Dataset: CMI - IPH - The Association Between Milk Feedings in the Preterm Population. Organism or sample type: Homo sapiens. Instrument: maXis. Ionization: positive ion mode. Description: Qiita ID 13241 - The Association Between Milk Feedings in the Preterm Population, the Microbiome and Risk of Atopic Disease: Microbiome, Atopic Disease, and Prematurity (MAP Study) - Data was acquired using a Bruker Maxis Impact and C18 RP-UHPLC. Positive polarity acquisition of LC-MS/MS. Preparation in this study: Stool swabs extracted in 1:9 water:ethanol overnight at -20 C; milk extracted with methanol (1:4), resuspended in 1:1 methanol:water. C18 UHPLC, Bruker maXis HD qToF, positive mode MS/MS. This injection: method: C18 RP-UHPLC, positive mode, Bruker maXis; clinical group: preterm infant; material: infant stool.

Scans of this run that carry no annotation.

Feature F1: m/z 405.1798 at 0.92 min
Product m/z	Height
127.006	27
143.106	47
159.031	25
181.053	210
182.056	22
191.057	28
199.064	527
200.069	57
217.075	999
218.079	111
227.058	145
228.062	20
235.086	265
245.070	829
246.074	95
263.080	310
264.083	37
341.162	39

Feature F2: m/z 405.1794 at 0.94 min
Product m/z	Height
125.097	56
143.107	73
159.032	46
181.054	286
191.023	38
199.064	589
200.069	41
217.075	999
218.078	146
219.073	36
227.060	154
235.085	312
236.088	38
245.070	669
246.072	82
263.081	286
297.104	37
359.172	43

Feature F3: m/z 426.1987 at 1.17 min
Product m/z	Height
134.072	134
180.077	999
181.081	154
213.077	36
225.110	294
226.113	45
265.147	35
267.122	40
293.160	44
389.174	41

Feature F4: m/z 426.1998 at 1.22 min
Product m/z	Height
134.072	96
180.077	999
181.079	132
217.040	27
225.111	113
253.105	28
265.141	26
293.164	29
389.172	31

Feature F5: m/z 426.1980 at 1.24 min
Product m/z	Height
123.044	27
131.005	19
134.071	108
136.083	29
139.043	19
180.077	999
181.078	103
225.111	152
226.109	18
253.107	17
265.140	39
267.120	19
293.160	76
294.160	19
321.154	17

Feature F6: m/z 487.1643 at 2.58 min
Product m/z	Height
207.099	24
209.079	364
210.083	43
211.090	10
225.049	14
226.026	38
241.139	27
242.144	10
243.055	12
261.073	13
265.151	14
267.159	14
299.148	11
301.074	999
302.078	133
303.073	35
319.081	12

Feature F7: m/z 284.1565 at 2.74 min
Product m/z	Height
84.962	56
93.075	39
128.069	61
131.003	38
161.100	45
167.072	39
172.061	79
179.069	62
180.073	38
247.131	66
265.143	999
266.148	200
282.138	145
284.155	525

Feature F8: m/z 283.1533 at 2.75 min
Product m/z	Height
103.057	19
107.052	13
108.046	19
109.068	11
121.071	16
124.087	16
129.071	12
131.087	13
158.008	16
165.091	26
167.071	23
215.061	14
247.133	12
251.129	43
265.143	436
266.143	44
281.137	167
283.154	999

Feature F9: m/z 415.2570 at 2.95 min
Product m/z	Height
87.045	41
89.061	999
90.065	45
125.098	21
131.074	23
133.087	652
147.118	33
157.015	20
158.976	22
177.113	129
178.114	23
211.143	22
231.054	58
247.026	35
249.069	54
259.088	43
285.100	26
305.094	23

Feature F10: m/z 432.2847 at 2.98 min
Product m/z	Height
89.061	852
90.064	64
103.041	140
121.031	64
121.067	91
133.088	999
177.113	149
195.090	64
199.063	63
207.097	78
215.064	155
217.074	68
231.055	100
233.068	104
235.087	119
249.075	107
371.234	66
415.261	72

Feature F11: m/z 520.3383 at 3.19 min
Product m/z	Height
87.046	62
89.061	615
90.065	34
131.072	36
133.087	999
134.091	79
175.099	27
177.114	359
178.118	39
221.140	55
251.127	20
265.145	28
265.160	29
267.159	54
293.138	25
503.310	109
504.309	22
520.342	19

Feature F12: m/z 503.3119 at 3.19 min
Product m/z	Height
87.047	81
89.061	999
90.064	114
133.088	790
134.092	84
177.114	268
181.051	44
195.090	42
229.079	50
245.048	59
247.091	54
251.127	172
265.143	124
267.161	61
275.085	50
277.109	82
283.156	111
500.200	83

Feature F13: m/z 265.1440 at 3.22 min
Product m/z	Height
91.058	50
105.036	52
105.073	63
107.085	49
109.067	49
119.087	87
121.101	108
131.089	55
135.080	50
147.087	43
163.041	65
189.130	49
207.100	44
229.070	43
249.146	52
265.144	999

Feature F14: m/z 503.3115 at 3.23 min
Product m/z	Height
89.063	148
99.045	81
123.044	134
130.067	126
133.087	171
177.167	54
183.094	274
184.077	447
185.082	107
229.100	999
230.102	176
251.128	50
261.118	47
265.144	319
267.162	82
283.154	154
293.143	54
500.198	60

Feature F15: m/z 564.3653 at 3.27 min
Product m/z	Height
87.046	50
89.061	588
90.065	43
131.073	49
133.088	999
134.092	111
175.099	40
177.114	421
178.117	38
221.141	77
261.045	21
265.167	34
267.160	60
319.110	44
323.149	24
547.337	143
548.341	44
564.370	22

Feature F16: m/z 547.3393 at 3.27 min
Product m/z	Height
87.046	58
89.062	710
131.072	42
133.088	999
134.090	83
175.097	29
177.114	295
221.137	26
245.071	36
263.084	42
267.160	193
283.153	31
285.134	156
301.098	137
305.144	28
307.154	96
319.111	246
545.269	54

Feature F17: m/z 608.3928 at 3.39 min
Product m/z	Height
87.046	102
89.061	698
103.042	110
133.087	999
177.114	365
181.052	125
221.142	130
267.161	250
268.164	65
285.136	226
301.100	105
319.111	131
347.140	61
349.168	118
351.184	144
365.198	97
367.215	105
591.366	113

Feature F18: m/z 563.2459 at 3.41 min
Product m/z	Height
181.049	64
245.075	92
261.041	97
263.086	328
267.160	604
268.160	113
285.134	178
291.122	104
293.142	64
299.096	76
301.101	573
302.106	80
307.152	251
317.070	107
319.111	999
320.115	126
321.133	166
323.151	93

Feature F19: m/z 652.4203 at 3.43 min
Product m/z	Height
87.046	65
89.062	522
117.093	29
131.072	51
133.088	999
134.091	97
175.099	87
177.115	459
178.119	42
219.126	24
221.141	101
265.168	27
309.196	25
353.218	24
397.246	24
635.392	193
636.395	70
652.417	88

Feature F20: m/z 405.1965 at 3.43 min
Product m/z	Height
91.057	27
107.050	50
121.066	53
131.050	52
133.067	35
135.082	41
147.046	44
151.079	32
161.063	94
163.078	95
167.073	999
168.075	102
181.090	30
193.088	141
265.159	31
283.170	30
403.227	61
405.194	34

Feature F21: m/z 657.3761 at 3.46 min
Product m/z	Height
227.064	10
245.073	24
263.083	50
281.109	17
283.127	8
299.122	20
301.134	12
341.160	10
415.166	10
451.208	10
453.222	17
467.201	17
469.217	641
470.221	163
471.232	189
472.235	30
473.213	18
657.375	999

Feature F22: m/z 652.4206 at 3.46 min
Product m/z	Height
87.046	34
89.061	188
103.041	31
133.088	374
134.092	45
177.114	198
221.140	39
245.073	35
263.084	105
341.161	33
367.215	31
415.168	35
465.179	31
467.195	45
469.217	999
470.220	42
635.389	54
636.398	30

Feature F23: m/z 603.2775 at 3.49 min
Product m/z	Height
181.052	32
227.062	215
228.066	22
245.073	438
246.078	46
263.084	773
264.087	85
265.087	13
267.077	11
281.095	59
285.127	14
397.161	18
415.170	999
416.173	212
417.173	41
419.167	15
433.180	61
434.184	15

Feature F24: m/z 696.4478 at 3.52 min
Product m/z	Height
89.062	632
103.040	40
131.075	76
133.088	999
134.092	88
175.099	87
177.115	546
221.141	104
263.086	50
265.167	60
309.191	40
445.192	211
446.197	61
509.222	74
549.168	130
679.417	169
680.426	54
696.446	106

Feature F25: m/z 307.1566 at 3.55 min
Product m/z	Height
79.057	31
95.087	37
99.045	40
105.035	31
119.089	47
121.068	62
121.103	29
123.084	82
147.117	29
149.096	59
151.076	33
222.152	36
227.063	47
245.076	63
263.082	29
289.145	58
291.158	29
307.156	999

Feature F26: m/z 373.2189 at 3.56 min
Product m/z	Height
73.031	124
87.046	103
89.062	999
102.069	86
107.051	84
125.061	53
131.071	73
133.088	837
135.120	49
137.062	100
144.079	87
153.057	68
177.010	62
177.116	301
219.066	85
221.082	65
221.141	60
287.147	53

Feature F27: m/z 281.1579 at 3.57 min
Product m/z	Height
98.977	82
105.072	81
107.051	999
108.054	60
119.088	38
121.067	54
133.067	591
134.071	37
145.067	95
147.083	340
148.086	37
158.998	32
159.082	33
161.098	97
173.099	34
187.114	124
207.036	46
225.047	45

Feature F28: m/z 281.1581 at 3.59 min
Product m/z	Height
91.057	39
98.977	100
105.072	110
107.051	999
108.055	87
117.073	49
121.067	41
133.067	471
145.068	93
146.074	56
147.083	279
149.028	38
158.999	52
159.083	47
161.100	86
187.114	128
207.036	51
225.046	42

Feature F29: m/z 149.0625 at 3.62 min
Product m/z	Height
77.041	186
78.044	16
81.035	17
95.051	72
96.054	12
105.036	999
106.039	65
149.062	156

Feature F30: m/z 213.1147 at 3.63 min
Product m/z	Height
77.041	82
95.052	43
105.036	999
106.039	109
149.062	420
150.066	77

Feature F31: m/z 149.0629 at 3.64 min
Product m/z	Height
77.041	268
78.044	16
81.036	23
95.052	112
105.036	999
106.039	83
149.063	130

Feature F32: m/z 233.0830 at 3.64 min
Product m/z	Height
77.041	183
105.036	750
106.040	272
147.986	210
149.063	222
160.994	565
161.998	248
165.999	158
179.006	848
180.009	208
182.998	179
184.008	172
197.016	999
198.020	456
202.017	164
215.025	990
216.031	303
233.083	666

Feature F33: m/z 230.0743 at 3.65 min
Product m/z	Height
77.041	52
95.052	36
100.993	21
105.036	999
106.040	76
145.020	24
147.986	34
149.063	588
150.066	63
160.994	200
163.031	26
165.997	39
179.005	239
184.008	43
197.016	294
198.019	19
202.020	29
215.027	301

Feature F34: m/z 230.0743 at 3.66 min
Product m/z	Height
77.041	67
95.051	45
100.993	20
105.036	999
106.039	80
117.004	18
145.021	22
147.986	32
149.063	635
150.066	77
160.994	199
163.030	31
165.997	40
179.005	249
184.007	45
197.016	306
202.019	25
215.027	333

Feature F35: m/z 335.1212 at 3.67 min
Product m/z	Height
105.036	999
106.039	63
145.020	192
149.063	207
160.994	358
163.031	264
179.005	420
181.042	131
197.016	505
207.058	183
215.027	638
225.069	81
230.074	786
233.038	48
249.048	154
267.059	404
268.062	47
285.070	431

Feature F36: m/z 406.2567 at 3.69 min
Product m/z	Height
73.031	94
80.057	47
87.046	62
89.062	344
90.068	23
102.070	63
105.036	66
111.075	21
124.083	35
133.088	185
138.069	139
149.062	87
177.115	39
195.091	999
196.093	80
197.015	23
197.131	48
233.081	69

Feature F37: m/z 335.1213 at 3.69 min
Product m/z	Height
105.036	999
106.039	79
145.020	192
149.063	187
160.994	335
163.031	240
179.005	405
181.042	147
197.016	534
198.019	49
207.058	176
215.027	672
225.069	76
230.074	744
233.038	55
249.048	163
267.059	359
285.070	454

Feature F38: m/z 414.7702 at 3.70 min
Product m/z	Height
73.032	124
89.062	999
102.070	109
105.035	225
124.083	81
133.089	706
149.062	199
155.103	57
159.119	52
167.074	377
173.063	72
177.116	364
181.054	147
197.017	54
215.026	118
230.073	54
233.082	220
285.068	60

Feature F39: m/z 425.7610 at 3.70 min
Product m/z	Height
89.062	388
102.070	131
105.035	548
106.040	189
124.084	96
133.090	551
149.063	999
150.066	651
151.068	301
177.116	292
213.109	97
215.026	116
230.075	124
233.081	254
239.006	130
251.086	165
277.100	110
283.031	155

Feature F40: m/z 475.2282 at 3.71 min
Product m/z	Height
130.067	114
146.064	55
149.063	52
156.083	49
183.095	255
184.079	515
185.083	63
188.075	94
213.127	39
229.102	999
230.105	154
233.083	69
257.098	42
263.130	96
265.146	94
267.162	122
279.148	40
297.161	34

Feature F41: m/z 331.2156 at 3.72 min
Product m/z	Height
105.036	225
145.021	45
149.063	46
160.995	63
163.031	57
179.005	127
181.042	32
197.018	100
207.057	40
215.027	123
230.074	146
233.038	13
249.047	29
267.059	81
285.070	72
286.072	13
329.199	52
331.215	999

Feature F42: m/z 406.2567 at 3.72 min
Product m/z	Height
89.061	53
105.035	89
133.088	53
138.069	189
139.077	39
149.064	115
160.994	61
179.003	99
181.051	39
195.091	999
196.093	173
197.017	80
215.025	113
233.083	151
267.058	90
285.072	66
309.072	46
389.204	42

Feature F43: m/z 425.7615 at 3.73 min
Product m/z	Height
73.032	138
87.047	126
89.062	809
102.071	260
105.036	721
106.040	232
124.083	143
133.089	725
149.063	999
150.066	519
151.070	271
177.115	284
212.989	226
233.081	285
239.006	235
265.019	165
267.059	164
283.031	353

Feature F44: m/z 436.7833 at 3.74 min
Product m/z	Height
73.031	138
80.057	138
87.047	109
89.062	999
102.070	183
105.036	141
124.083	153
133.089	821
134.092	57
149.062	197
177.116	187
195.091	67
215.027	95
231.103	72
233.083	179
234.087	66
283.031	87
435.239	89

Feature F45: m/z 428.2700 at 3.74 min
Product m/z	Height
73.031	332
80.057	230
87.047	125
89.062	999
102.069	197
105.035	208
111.074	78
124.083	175
133.089	727
134.092	83
149.062	166
177.115	262
215.025	72
219.064	80
221.120	75
229.050	105
233.083	479
285.068	116

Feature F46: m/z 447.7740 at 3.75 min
Product m/z	Height
73.031	107
89.062	997
102.070	184
105.035	151
124.084	158
133.089	999
134.092	123
144.080	139
149.062	396
177.115	448
178.119	100
207.060	106
221.143	101
233.082	748
234.086	639
235.088	587
251.087	113
425.230	122

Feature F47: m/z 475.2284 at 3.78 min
Product m/z	Height
130.068	47
183.095	73
184.079	167
185.082	40
229.102	435
230.106	52
233.082	254
249.149	27
257.097	32
263.131	56
265.113	28
265.146	147
267.125	51
267.162	174
285.070	30
472.265	999
472.766	686
473.268	230

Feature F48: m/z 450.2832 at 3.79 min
Product m/z	Height
73.031	245
80.057	193
87.047	139
89.062	999
102.070	284
124.083	215
131.072	76
133.088	916
177.116	261
179.005	99
191.064	79
197.016	154
215.027	225
233.080	157
239.062	156
257.074	266
275.086	278
447.248	84

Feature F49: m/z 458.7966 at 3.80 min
Product m/z	Height
73.030	40
87.047	40
89.062	416
102.070	45
105.036	43
124.083	27
133.088	350
144.078	29
146.096	25
177.116	130
221.141	34
233.083	999
234.086	104
249.150	249
250.152	35
251.131	41
251.166	107
457.242	29

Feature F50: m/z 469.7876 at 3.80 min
Product m/z	Height
87.047	183
89.062	912
102.069	142
124.083	173
133.088	999
144.080	232
177.116	723
196.093	98
221.142	145
233.080	278
240.116	161
251.085	120
261.112	98
263.090	107
263.130	128
277.102	104
447.243	142
467.264	150

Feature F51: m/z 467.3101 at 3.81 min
Product m/z	Height
73.031	168
89.062	988
103.041	130
105.036	244
124.083	221
133.088	999
144.080	143
149.063	158
177.115	602
197.015	125
215.027	162
218.104	139
221.145	150
233.079	212
275.086	144
285.072	187
465.238	146
465.293	166

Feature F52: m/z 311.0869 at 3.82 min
Product m/z	Height
92.052	162
108.047	407
109.049	23
110.063	24
127.052	39
141.056	39
154.064	113
155.072	65
156.014	356
156.080	999
157.018	18
157.051	23
157.083	55
173.062	94
218.027	79
230.083	44
245.108	108
311.087	146

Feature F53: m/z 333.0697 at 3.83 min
Product m/z	Height
105.036	999
125.062	340
137.060	402
145.021	305
149.064	298
160.996	411
161.066	348
163.030	333
181.043	327
189.046	381
197.016	309
207.059	428
215.027	486
218.103	296
233.072	579
251.085	549
277.100	603
331.213	805

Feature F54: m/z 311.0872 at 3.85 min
Product m/z	Height
92.052	178
108.047	407
109.049	18
110.062	23
127.053	34
141.056	44
154.065	110
155.072	60
156.014	328
156.080	999
157.017	20
157.052	22
157.083	52
173.061	99
218.027	71
230.083	41
245.108	120
311.087	135

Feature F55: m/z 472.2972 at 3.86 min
Product m/z	Height
73.031	172
80.056	115
87.047	170
89.062	999
102.070	276
124.084	121
133.089	859
177.118	155
179.003	105
215.025	123
229.102	141
233.084	542
263.130	180
265.147	505
267.162	263
283.056	118
285.068	120
469.271	109

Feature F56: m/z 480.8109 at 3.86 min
Product m/z	Height
73.032	139
89.062	999
102.069	176
105.036	102
124.082	302
133.088	914
144.080	148
149.065	106
177.116	463
197.016	143
215.027	191
267.058	114
267.161	181
268.166	112
285.067	145
311.091	160
478.268	122
479.271	155

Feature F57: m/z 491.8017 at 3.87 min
Product m/z	Height
89.062	841
133.088	999
144.080	207
149.063	156
166.064	241
177.115	632
197.016	177
221.144	168
233.082	701
241.141	154
265.146	187
267.057	206
267.162	196
277.110	172
279.163	181
283.155	169
285.069	260
475.180	226

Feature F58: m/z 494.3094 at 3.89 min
Product m/z	Height
73.031	212
80.057	203
87.046	108
89.062	999
102.070	323
124.083	220
133.089	946
177.116	355
197.016	105
215.026	98
233.083	190
249.049	95
267.058	173
267.161	254
281.138	96
283.159	164
285.071	132
303.039	101

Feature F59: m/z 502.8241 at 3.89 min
Product m/z	Height
80.057	91
87.047	94
89.062	901
102.070	192
124.083	139
133.089	999
134.094	83
144.080	76
166.093	86
177.115	392
215.028	83
221.143	94
233.083	122
277.110	243
277.146	74
285.069	97
291.089	137
501.277	108

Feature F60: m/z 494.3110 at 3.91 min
Product m/z	Height
73.031	144
87.045	160
89.062	433
124.083	139
133.089	609
197.015	140
215.027	215
233.083	240
249.153	150
265.149	144
266.142	351
267.060	258
267.162	999
283.157	138
285.070	352
300.118	118
303.037	152
491.272	126
